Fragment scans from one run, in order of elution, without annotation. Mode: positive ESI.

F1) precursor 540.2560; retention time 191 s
peaks = {540.258: 922, 357.200: 188, 315.195: 356, 298.186: 227, 297.184: 795, 287.200: 194, 279.170: 226, 269.189: 551, 241.159: 204, 213.127: 250, 199.110: 308, 171.114: 164, 124.039: 999, 106.030: 196}

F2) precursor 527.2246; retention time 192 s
peaks = {527.224: 559, 477.230: 240, 467.243: 210, 314.177: 296, 313.173: 646, 296.173: 314, 295.165: 999, 285.203: 218, 267.174: 452, 239.141: 205, 213.124: 186, 211.147: 247, 105.032: 196, 95.014: 378}

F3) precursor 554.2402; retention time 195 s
peaks = {554.244: 533, 495.237: 43, 493.218: 37, 455.191: 55, 454.191: 258, 453.187: 999, 433.216: 24, 395.175: 26, 394.169: 174, 393.166: 685, 365.173: 68, 334.145: 22, 333.143: 83, 311.163: 28}

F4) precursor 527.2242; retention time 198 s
peaks = {527.223: 475, 373.207: 249, 355.185: 286, 331.190: 253, 314.186: 252, 313.176: 995, 296.172: 288, 295.171: 999, 285.183: 416, 277.158: 294, 267.170: 820, 229.158: 360, 161.095: 299, 95.014: 497}

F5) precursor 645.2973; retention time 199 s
peaks = {528.228: 141, 527.227: 999, 373.204: 188, 355.188: 287, 331.188: 127, 313.178: 707, 295.169: 854, 285.182: 306, 277.157: 211, 267.172: 588, 257.156: 133, 249.163: 151, 161.095: 154, 95.015: 145}

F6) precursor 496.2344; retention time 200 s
peaks = {496.238: 346, 397.188: 39, 396.186: 270, 395.183: 999, 377.170: 24, 335.160: 94}

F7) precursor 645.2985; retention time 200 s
peaks = {528.227: 283, 527.229: 846, 475.233: 350, 373.203: 242, 313.180: 999, 295.168: 500, 285.186: 268, 277.159: 261, 267.173: 577, 239.138: 201, 229.154: 185, 161.094: 305, 124.038: 262, 95.014: 231}

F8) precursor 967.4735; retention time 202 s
peaks = {497.242: 43, 496.239: 316, 495.236: 999, 396.184: 40, 395.182: 189}

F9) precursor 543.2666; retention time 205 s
peaks = {406.198: 128, 355.188: 332, 337.179: 302, 313.178: 341, 296.171: 266, 295.168: 999, 278.159: 110, 277.157: 310, 268.178: 107, 267.174: 481, 253.120: 71, 249.162: 128, 237.125: 90, 225.127: 85}

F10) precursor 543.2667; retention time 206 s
peaks = {356.194: 82, 355.188: 290, 338.181: 79, 337.178: 243, 313.179: 381, 296.171: 179, 295.168: 999, 278.159: 79, 277.159: 259, 268.176: 91, 267.172: 360, 253.123: 84, 249.159: 110, 225.128: 113}

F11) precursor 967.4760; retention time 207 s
peaks = {497.241: 36, 496.240: 233, 495.237: 999, 396.186: 33, 395.183: 153}

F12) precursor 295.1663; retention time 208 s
peaks = {295.169: 209, 278.185: 45, 277.178: 225, 238.142: 52, 238.113: 45, 222.120: 51, 221.113: 201, 204.109: 91, 203.106: 481, 175.111: 38, 171.116: 54, 162.098: 156, 161.095: 999, 131.086: 52}

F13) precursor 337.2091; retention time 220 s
peaks = {279.178: 31, 278.183: 276, 277.178: 999, 235.167: 76, 222.121: 27, 221.116: 238, 217.152: 28, 207.110: 35, 204.109: 90, 203.105: 530, 198.110: 24, 162.098: 67, 161.095: 610, 127.038: 36}

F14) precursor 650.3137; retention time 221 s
peaks = {574.273: 334, 573.269: 999, 533.240: 230, 431.208: 240, 371.185: 217, 329.175: 203, 311.163: 451, 293.153: 329, 283.168: 267, 267.171: 227, 265.156: 412, 225.123: 197, 99.045: 424, 83.051: 621}

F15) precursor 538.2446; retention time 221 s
peaks = {538.248: 447, 460.244: 38, 459.237: 39, 439.197: 58, 438.196: 280, 437.193: 999, 431.207: 80, 378.173: 120, 377.170: 564, 313.176: 41, 311.163: 41, 295.167: 46, 283.170: 42, 173.094: 34}

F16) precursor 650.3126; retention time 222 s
peaks = {574.269: 343, 573.271: 999, 533.236: 200, 431.208: 253, 371.182: 362, 329.171: 410, 311.163: 737, 293.148: 541, 283.168: 612, 267.172: 185, 265.157: 431, 227.139: 181, 99.043: 195, 83.051: 682}

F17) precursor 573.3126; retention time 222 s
peaks = {538.252: 232, 537.247: 493, 373.197: 264, 355.189: 179, 313.180: 941, 295.170: 580, 285.184: 306, 277.160: 250, 267.170: 432, 249.164: 231, 229.155: 212, 225.126: 187, 106.037: 215, 105.035: 999}

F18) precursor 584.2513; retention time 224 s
peaks = {584.256: 543, 524.234: 74, 523.228: 202, 497.204: 62, 496.202: 312, 495.199: 999, 436.182: 127, 435.178: 453, 393.169: 59, 375.156: 94, 293.152: 77, 265.160: 57, 249.162: 95, 193.100: 58}

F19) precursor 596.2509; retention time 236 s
peaks = {596.254: 420, 536.234: 54, 535.230: 174, 497.206: 65, 496.202: 323, 495.199: 999, 493.221: 87, 436.182: 145, 435.177: 470, 393.165: 78, 375.156: 121, 293.152: 63, 265.158: 68, 249.162: 85}

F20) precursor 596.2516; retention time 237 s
peaks = {596.255: 418, 535.231: 147, 497.204: 53, 496.202: 322, 495.199: 999, 493.221: 67, 436.180: 148, 435.179: 474, 393.167: 84, 375.156: 97, 347.157: 55, 293.153: 59, 265.157: 63, 249.162: 89}

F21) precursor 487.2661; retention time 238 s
peaks = {487.268: 70, 473.253: 78, 387.217: 56, 355.188: 51, 345.204: 59, 327.195: 113, 313.179: 999, 299.198: 44, 295.169: 258, 285.185: 69, 277.157: 55, 267.173: 242, 225.126: 87, 83.051: 394}

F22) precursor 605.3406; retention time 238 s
peaks = {553.240: 170, 471.235: 999, 431.208: 830, 371.184: 174, 353.172: 117, 329.176: 115, 311.163: 396, 301.180: 126, 293.152: 198, 291.127: 123, 283.169: 186, 265.155: 92, 251.150: 117, 83.051: 288}

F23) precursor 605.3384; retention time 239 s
peaks = {553.242: 179, 493.226: 83, 471.236: 819, 431.206: 999, 371.181: 92, 353.175: 214, 329.167: 162, 311.162: 398, 293.154: 225, 291.131: 121, 283.165: 145, 275.138: 78, 265.155: 182, 83.051: 201}

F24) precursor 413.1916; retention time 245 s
peaks = {355.178: 246, 353.176: 263, 313.181: 999, 295.167: 733, 293.154: 547, 285.176: 227, 267.171: 890, 266.166: 248, 255.138: 237, 237.163: 269, 225.124: 382, 210.111: 261, 165.062: 231, 83.050: 315}

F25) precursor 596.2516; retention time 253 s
peaks = {596.255: 392, 537.246: 220, 535.230: 162, 517.271: 260, 496.203: 324, 495.200: 999, 436.181: 139, 435.178: 483, 375.156: 124, 314.181: 132, 296.171: 174, 295.167: 140, 268.176: 138, 83.051: 334}

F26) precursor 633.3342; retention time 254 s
peaks = {516.266: 167, 515.265: 999, 475.114: 115, 415.095: 109, 355.187: 127, 353.171: 144, 313.178: 413, 295.169: 405, 293.152: 171, 285.184: 166, 277.158: 120, 267.174: 354, 161.095: 127, 83.051: 516}

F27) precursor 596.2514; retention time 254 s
peaks = {596.256: 367, 537.246: 243, 517.271: 497, 516.268: 231, 496.204: 315, 495.201: 999, 435.178: 470, 314.182: 259, 297.174: 189, 296.172: 314, 295.168: 222, 268.177: 259, 267.173: 223, 83.051: 625}

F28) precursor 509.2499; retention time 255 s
peaks = {387.213: 85, 355.186: 41, 345.198: 42, 327.198: 145, 313.178: 999, 295.167: 313, 285.184: 116, 277.163: 74, 268.175: 46, 267.173: 291, 225.159: 42, 225.126: 56, 106.035: 52, 105.034: 642}

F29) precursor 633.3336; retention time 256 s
peaks = {516.268: 167, 515.263: 999, 475.115: 229, 415.094: 143, 355.189: 173, 353.173: 134, 313.180: 512, 295.169: 559, 293.152: 159, 285.183: 178, 277.157: 131, 267.173: 392, 249.163: 148, 83.051: 715}

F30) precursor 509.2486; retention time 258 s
peaks = {495.238: 49, 387.215: 59, 345.202: 46, 327.192: 109, 313.178: 999, 299.201: 45, 296.171: 45, 295.168: 310, 285.181: 50, 271.169: 56, 267.171: 241, 253.120: 61, 225.128: 65, 105.034: 750}

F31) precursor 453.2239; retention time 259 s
peaks = {393.190: 79, 382.223: 330, 354.176: 257, 353.172: 999, 311.162: 85, 293.151: 360, 275.150: 104, 266.138: 618, 265.158: 117, 248.123: 116, 225.128: 82, 127.044: 63, 84.056: 116, 83.053: 284}

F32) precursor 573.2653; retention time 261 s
peaks = {353.175: 367, 337.176: 147, 313.181: 108, 312.169: 181, 311.163: 415, 295.168: 140, 294.158: 183, 293.151: 999, 283.173: 84, 277.156: 243, 275.139: 128, 265.159: 195, 201.091: 87, 83.051: 100}

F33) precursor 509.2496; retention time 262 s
peaks = {509.254: 86, 449.235: 63, 387.217: 122, 345.204: 71, 327.195: 194, 313.176: 98, 299.199: 75, 295.168: 259, 285.185: 86, 267.173: 299, 225.127: 104, 191.104: 57, 106.037: 93, 105.034: 999}

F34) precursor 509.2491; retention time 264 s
peaks = {509.251: 66, 449.228: 52, 387.217: 105, 345.205: 103, 327.195: 174, 313.178: 108, 299.198: 78, 295.167: 146, 285.182: 85, 267.173: 278, 225.129: 115, 191.108: 73, 106.037: 66, 105.034: 999}

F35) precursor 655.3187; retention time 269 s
peaks = {597.268: 142, 538.253: 217, 537.248: 999, 373.199: 124, 355.189: 142, 313.179: 539, 295.169: 590, 285.184: 240, 277.157: 142, 267.174: 427, 239.139: 103, 225.125: 115, 161.096: 120, 105.034: 874}

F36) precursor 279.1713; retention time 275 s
peaks = {279.172: 999, 251.179: 109, 237.121: 98, 233.135: 175, 223.147: 122, 223.108: 74, 222.139: 70, 221.133: 74, 209.130: 60, 208.126: 74, 195.116: 150, 149.022: 204, 117.069: 64, 91.056: 86}

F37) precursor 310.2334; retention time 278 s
peaks = {238.149: 25, 237.147: 181, 182.090: 135, 181.086: 999, 150.065: 47, 149.059: 421, 107.050: 265}

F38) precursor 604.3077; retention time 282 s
peaks = {528.266: 186, 527.263: 439, 515.267: 92, 355.189: 126, 313.178: 280, 296.172: 92, 295.168: 417, 285.184: 128, 277.159: 145, 267.173: 297, 239.143: 109, 229.157: 103, 161.095: 128, 95.050: 999}

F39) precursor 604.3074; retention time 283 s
peaks = {528.269: 167, 527.263: 495, 515.257: 90, 355.189: 121, 313.178: 293, 296.170: 116, 295.168: 369, 285.183: 140, 277.158: 98, 267.173: 350, 249.161: 89, 239.143: 86, 229.158: 101, 95.051: 999}

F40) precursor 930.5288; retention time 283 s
peaks = {475.288: 124, 474.285: 437, 458.261: 41, 457.258: 160, 379.225: 147, 357.206: 87, 339.195: 39, 298.186: 48, 297.184: 219, 280.176: 200, 279.174: 999, 269.188: 51, 269.116: 48, 237.126: 110}

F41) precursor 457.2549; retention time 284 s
peaks = {457.257: 489, 441.320: 113, 379.223: 202, 337.178: 98, 315.178: 112, 297.184: 153, 280.175: 185, 279.173: 999, 266.134: 81, 251.179: 87, 237.126: 328, 223.109: 171, 197.096: 154, 83.052: 180}

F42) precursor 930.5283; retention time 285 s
peaks = {475.288: 130, 474.285: 489, 458.263: 47, 457.259: 160, 379.225: 133, 357.205: 83, 339.195: 46, 298.185: 44, 297.183: 217, 280.176: 198, 279.174: 999, 269.189: 42, 269.116: 50, 237.126: 112}

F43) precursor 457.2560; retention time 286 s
peaks = {457.255: 492, 441.318: 128, 379.219: 157, 315.181: 174, 297.184: 149, 295.171: 140, 280.174: 209, 279.174: 999, 266.132: 89, 237.127: 232, 223.107: 110, 209.133: 132, 197.096: 117, 83.053: 136}

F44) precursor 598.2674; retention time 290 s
peaks = {598.273: 124, 539.257: 137, 538.251: 355, 537.246: 999, 519.282: 130, 314.181: 83, 313.178: 102, 297.178: 94, 296.171: 76, 295.167: 122, 269.181: 61, 268.177: 84, 267.174: 127, 83.051: 190}

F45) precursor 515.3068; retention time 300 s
peaks = {355.197: 113, 313.178: 280, 297.184: 341, 295.171: 277, 280.175: 232, 279.174: 999, 267.179: 212, 251.176: 88, 237.125: 148, 223.148: 95, 209.131: 104, 197.096: 87, 173.095: 97, 83.052: 144}

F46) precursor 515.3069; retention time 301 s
peaks = {515.311: 306, 297.183: 119, 295.172: 158, 285.181: 78, 280.176: 171, 279.173: 999, 277.154: 141, 267.173: 162, 261.160: 91, 251.177: 170, 211.109: 80, 209.129: 121, 195.116: 90, 83.051: 130}

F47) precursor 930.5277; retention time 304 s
peaks = {475.287: 141, 474.285: 516, 458.259: 35, 457.258: 126, 379.224: 99, 357.205: 83, 339.195: 44, 298.187: 41, 297.183: 161, 280.176: 202, 279.173: 999, 269.189: 28, 251.177: 32, 237.126: 141}

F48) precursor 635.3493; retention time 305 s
peaks = {575.220: 710, 518.275: 221, 517.282: 999, 515.266: 220, 475.234: 888, 373.204: 210, 313.178: 822, 296.165: 183, 295.170: 668, 285.185: 521, 267.172: 626, 257.185: 225, 239.143: 186, 121.027: 173}

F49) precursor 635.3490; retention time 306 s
peaks = {575.218: 241, 518.285: 198, 517.277: 999, 515.270: 303, 475.231: 699, 373.199: 233, 355.190: 166, 313.177: 816, 295.167: 479, 285.183: 316, 267.173: 548, 257.188: 180, 229.159: 154, 225.127: 153}

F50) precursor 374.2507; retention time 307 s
peaks = {315.193: 32, 297.206: 62, 283.153: 89, 255.196: 36, 227.096: 67, 195.060: 87, 187.096: 38, 186.085: 77, 185.080: 999, 171.070: 61, 167.068: 71, 143.069: 320, 125.060: 333, 97.065: 32}

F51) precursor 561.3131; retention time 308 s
peaks = {437.190: 206, 356.188: 167, 355.187: 246, 338.180: 155, 337.181: 162, 314.182: 211, 313.176: 288, 296.172: 780, 295.168: 999, 278.159: 211, 277.157: 214, 267.171: 328, 225.128: 127, 109.029: 169}

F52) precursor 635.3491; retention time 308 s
peaks = {517.277: 999, 515.272: 206, 475.229: 787, 373.199: 249, 331.191: 244, 313.179: 863, 295.165: 647, 285.186: 467, 277.158: 302, 267.174: 719, 239.137: 198, 229.159: 230, 225.125: 186, 161.097: 222}

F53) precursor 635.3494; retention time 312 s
peaks = {518.289: 303, 517.280: 857, 476.232: 334, 475.228: 999, 373.203: 286, 331.190: 217, 314.186: 218, 313.179: 925, 295.170: 990, 285.186: 491, 277.156: 305, 267.174: 497, 229.157: 320, 161.097: 264}

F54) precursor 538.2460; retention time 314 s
peaks = {538.248: 623, 479.235: 53, 478.229: 121, 477.225: 410, 439.201: 55, 438.196: 296, 437.194: 999, 395.183: 70, 378.176: 82, 377.171: 290, 349.176: 97, 327.194: 70, 295.170: 67, 267.173: 87}

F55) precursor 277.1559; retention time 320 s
peaks = {277.158: 999, 249.159: 77, 247.112: 46, 235.112: 48, 234.140: 66, 233.137: 156, 221.100: 100, 220.121: 48, 207.114: 140, 155.087: 43, 117.070: 123, 107.084: 43, 105.067: 86, 91.055: 46}

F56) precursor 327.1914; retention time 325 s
peaks = {327.195: 999, 285.191: 145, 268.172: 104, 267.170: 559, 252.152: 79, 239.180: 218, 234.133: 146, 224.112: 87, 211.107: 157, 207.121: 115, 199.113: 135, 197.129: 253, 169.100: 98, 147.119: 76}

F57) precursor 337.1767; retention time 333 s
peaks = {337.180: 87, 320.287: 164, 319.284: 645, 295.166: 83, 277.158: 221, 257.247: 70, 169.194: 56, 152.098: 97, 151.095: 999, 133.086: 313, 107.071: 47, 89.061: 486, 85.104: 42, 71.090: 56}

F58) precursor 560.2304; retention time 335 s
peaks = {560.234: 336, 501.224: 51, 500.213: 57, 499.210: 201, 439.197: 52, 438.197: 280, 437.194: 999, 395.184: 46, 378.175: 59, 377.172: 267, 349.176: 97, 295.168: 72, 267.173: 76, 173.095: 42}

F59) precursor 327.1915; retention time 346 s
peaks = {327.194: 928, 285.184: 110, 268.182: 268, 267.173: 999, 249.169: 132, 225.120: 120, 211.106: 115, 207.116: 130, 199.115: 161, 197.136: 130, 183.115: 187, 171.122: 87, 169.107: 160, 155.091: 85}

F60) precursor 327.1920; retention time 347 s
peaks = {327.195: 999, 271.161: 74, 268.180: 163, 267.175: 975, 225.127: 111, 217.114: 97, 211.110: 121, 209.131: 90, 207.115: 166, 185.103: 79, 169.097: 75, 159.117: 76, 159.083: 89, 143.087: 102}

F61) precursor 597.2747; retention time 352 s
peaks = {539.254: 67, 538.250: 291, 537.245: 999, 478.223: 23, 477.231: 104, 438.200: 70, 437.192: 412, 395.179: 29, 377.170: 81, 349.179: 53, 295.170: 67, 267.175: 28}

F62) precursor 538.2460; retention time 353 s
peaks = {538.250: 614, 478.226: 106, 477.222: 317, 438.197: 341, 437.193: 999, 395.179: 75, 378.172: 69, 377.173: 281, 357.186: 82, 349.173: 106, 327.195: 65, 296.170: 79, 295.165: 140, 267.172: 121}

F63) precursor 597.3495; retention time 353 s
peaks = {539.253: 159, 538.243: 365, 537.319: 34, 537.249: 999, 478.224: 38, 477.230: 71, 438.207: 53, 437.192: 410, 395.179: 50, 377.178: 121, 296.169: 39, 295.169: 173, 267.170: 83, 251.178: 33}

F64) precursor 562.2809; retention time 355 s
peaks = {562.286: 773, 501.256: 56, 397.184: 23, 396.186: 251, 395.181: 999, 377.172: 36, 335.160: 111, 317.150: 29, 296.175: 26, 295.166: 41, 267.173: 46, 189.084: 28, 149.098: 28, 107.049: 55}

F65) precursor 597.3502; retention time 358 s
peaks = {597.355: 235, 539.254: 303, 538.239: 249, 537.246: 752, 477.225: 88, 437.187: 227, 313.175: 176, 296.172: 277, 295.168: 999, 277.154: 167, 267.173: 332, 239.177: 81, 149.094: 121, 107.048: 119}

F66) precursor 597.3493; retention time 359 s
peaks = {597.350: 149, 539.264: 325, 538.250: 203, 537.243: 620, 437.194: 203, 355.191: 112, 313.177: 319, 296.170: 101, 295.167: 999, 277.151: 92, 267.172: 286, 227.106: 126, 225.125: 74, 207.110: 78}

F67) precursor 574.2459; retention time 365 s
peaks = {355.190: 141, 337.180: 154, 325.165: 82, 313.179: 331, 296.171: 208, 295.168: 999, 277.157: 211, 269.099: 85, 267.173: 280, 249.160: 85, 237.123: 77, 175.075: 70, 125.006: 178, 121.030: 67}

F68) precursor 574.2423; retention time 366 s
peaks = {355.189: 107, 337.177: 78, 326.160: 76, 325.160: 186, 313.179: 381, 296.170: 188, 295.168: 999, 277.158: 265, 269.101: 245, 267.173: 192, 251.088: 126, 237.130: 117, 125.005: 230, 121.027: 115}

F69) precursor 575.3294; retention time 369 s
peaks = {575.331: 139, 459.236: 175, 399.217: 328, 337.172: 109, 326.171: 95, 325.163: 332, 313.180: 704, 297.183: 103, 296.172: 170, 295.168: 999, 277.155: 224, 269.100: 345, 267.170: 147, 251.092: 217}

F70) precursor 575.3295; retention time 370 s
peaks = {575.333: 118, 459.234: 222, 399.216: 347, 355.183: 169, 337.177: 127, 325.163: 202, 313.177: 908, 297.176: 126, 296.177: 148, 295.168: 999, 277.158: 316, 269.101: 371, 267.177: 98, 251.090: 166}

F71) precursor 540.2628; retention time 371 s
peaks = {540.265: 748, 481.249: 49, 480.241: 151, 479.238: 383, 439.195: 47, 438.195: 254, 437.192: 999, 395.183: 112, 378.174: 74, 377.171: 287, 349.175: 88, 295.168: 96, 279.172: 46, 267.175: 76}

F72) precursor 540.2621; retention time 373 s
peaks = {540.264: 799, 480.243: 135, 479.241: 471, 439.196: 54, 438.198: 285, 437.191: 999, 396.186: 40, 395.182: 178, 378.173: 85, 377.171: 284, 349.177: 88, 327.193: 45, 295.166: 68, 267.172: 86}

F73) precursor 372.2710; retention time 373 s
peaks = {355.249: 53, 295.223: 78, 243.121: 59, 242.136: 45, 224.128: 42, 201.111: 206, 184.104: 136, 183.101: 999, 182.115: 44, 165.089: 98, 164.107: 85, 137.096: 63, 113.134: 62, 109.103: 44}

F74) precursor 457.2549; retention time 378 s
peaks = {298.190: 87, 297.183: 370, 279.172: 151, 269.155: 144, 268.153: 999, 241.120: 118, 227.147: 77, 226.142: 269, 215.105: 223, 209.131: 131, 209.119: 163, 208.131: 237, 190.121: 136, 159.079: 155}

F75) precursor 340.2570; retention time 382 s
peaks = {321.276: 55, 298.038: 41, 297.153: 81, 282.080: 43, 280.222: 55, 209.132: 41, 169.103: 174, 168.101: 388, 161.020: 46, 150.090: 999, 131.152: 43, 117.969: 49, 113.131: 71, 85.101: 41}

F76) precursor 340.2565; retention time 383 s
peaks = {321.310: 70, 321.275: 87, 302.198: 46, 297.182: 102, 296.147: 61, 280.229: 70, 278.868: 46, 186.113: 72, 169.104: 104, 168.102: 821, 151.092: 141, 150.092: 999, 108.065: 45, 103.866: 46}

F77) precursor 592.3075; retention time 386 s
peaks = {516.270: 310, 515.263: 999, 475.229: 353, 353.175: 373, 313.179: 881, 311.159: 235, 295.166: 786, 294.152: 236, 293.152: 383, 285.186: 283, 277.155: 322, 267.173: 645, 161.095: 338, 83.051: 981}

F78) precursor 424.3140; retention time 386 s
peaks = {409.307: 493, 407.299: 368, 363.307: 746, 363.299: 483, 270.945: 318, 222.117: 419, 212.124: 576, 203.180: 442, 194.116: 999, 191.174: 488, 155.095: 350, 146.094: 354, 123.082: 318, 89.061: 470}

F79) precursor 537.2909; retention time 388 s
peaks = {535.265: 999, 477.220: 182, 475.242: 148, 438.198: 162, 437.200: 335, 396.184: 258, 395.181: 680, 377.167: 163, 335.161: 443, 313.178: 115, 297.177: 142, 296.171: 117, 295.170: 127, 267.172: 83}

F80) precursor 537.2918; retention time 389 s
peaks = {535.266: 999, 477.231: 132, 475.243: 133, 437.195: 294, 396.183: 304, 395.181: 666, 377.169: 141, 336.171: 113, 335.159: 302, 297.184: 102, 296.172: 124, 295.171: 92, 277.159: 81, 267.168: 76}

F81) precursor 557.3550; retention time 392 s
peaks = {355.184: 96, 314.186: 89, 313.178: 417, 296.172: 220, 295.168: 999, 277.158: 126, 268.176: 109, 267.172: 565, 249.161: 88, 239.178: 80, 237.127: 104, 227.105: 178, 225.128: 114, 151.111: 177}

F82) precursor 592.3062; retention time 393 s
peaks = {516.273: 391, 515.260: 999, 373.205: 198, 354.178: 193, 353.175: 444, 313.178: 770, 311.167: 222, 295.167: 828, 293.152: 582, 285.186: 277, 277.153: 229, 267.172: 693, 161.098: 303, 83.051: 674}

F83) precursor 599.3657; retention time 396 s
peaks = {538.244: 229, 537.246: 348, 437.196: 177, 313.182: 207, 311.162: 234, 296.172: 225, 295.168: 999, 293.152: 166, 277.160: 125, 267.172: 129, 171.081: 119, 151.107: 117, 149.058: 112, 107.049: 135}

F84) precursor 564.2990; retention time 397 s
peaks = {564.301: 926, 503.278: 82, 397.192: 59, 396.184: 264, 395.184: 999, 377.169: 31, 336.167: 36, 335.158: 112, 317.154: 40, 313.175: 24, 295.168: 72, 267.174: 47, 161.095: 23, 119.086: 50}

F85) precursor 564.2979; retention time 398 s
peaks = {564.302: 828, 503.275: 46, 397.191: 31, 396.227: 27, 396.186: 286, 395.183: 999, 377.172: 24, 335.160: 108, 317.150: 35, 313.177: 33, 295.168: 52, 267.174: 36, 151.110: 35, 119.086: 43}

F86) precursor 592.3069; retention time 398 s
peaks = {516.264: 281, 515.265: 999, 355.188: 169, 353.173: 235, 313.179: 596, 311.166: 241, 295.167: 586, 293.151: 555, 285.183: 286, 267.172: 512, 265.157: 211, 225.125: 162, 161.098: 161, 83.050: 594}

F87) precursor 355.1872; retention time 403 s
peaks = {355.185: 949, 336.294: 344, 313.172: 133, 297.184: 165, 296.169: 222, 295.168: 999, 277.162: 248, 267.168: 506, 253.121: 167, 251.175: 127, 239.105: 169, 227.105: 392, 185.089: 130, 183.094: 134}

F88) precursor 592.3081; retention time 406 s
peaks = {516.269: 302, 515.263: 999, 475.227: 220, 373.202: 175, 353.176: 394, 313.176: 701, 295.165: 438, 293.153: 471, 285.187: 197, 277.153: 216, 267.171: 599, 265.154: 262, 161.097: 226, 83.051: 764}

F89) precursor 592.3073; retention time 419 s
peaks = {516.268: 321, 515.264: 999, 475.231: 307, 353.173: 421, 313.178: 533, 311.164: 307, 295.166: 533, 294.154: 222, 293.151: 859, 285.184: 234, 277.158: 255, 267.172: 485, 161.093: 194, 83.050: 673}

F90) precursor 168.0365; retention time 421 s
peaks = {168.038: 706, 151.095: 190, 151.074: 98, 151.010: 999, 150.088: 68, 150.059: 61, 126.073: 188, 125.089: 110, 122.098: 81, 109.007: 64, 107.112: 76, 89.065: 191, 84.958: 59, 79.068: 57}

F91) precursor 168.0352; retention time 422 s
peaks = {168.036: 420, 151.095: 692, 151.011: 999, 141.092: 110, 126.070: 320, 126.028: 105, 125.086: 272, 112.058: 149, 110.079: 98, 110.058: 96, 109.036: 116, 109.003: 219, 107.088: 101, 100.115: 107}

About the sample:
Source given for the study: eudicotyledons
Instrument: Maxis II q-TOF
Preparation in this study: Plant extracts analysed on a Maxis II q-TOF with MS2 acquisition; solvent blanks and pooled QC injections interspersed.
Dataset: Various plant parts
Keywords: Euphorbia, LC-MS
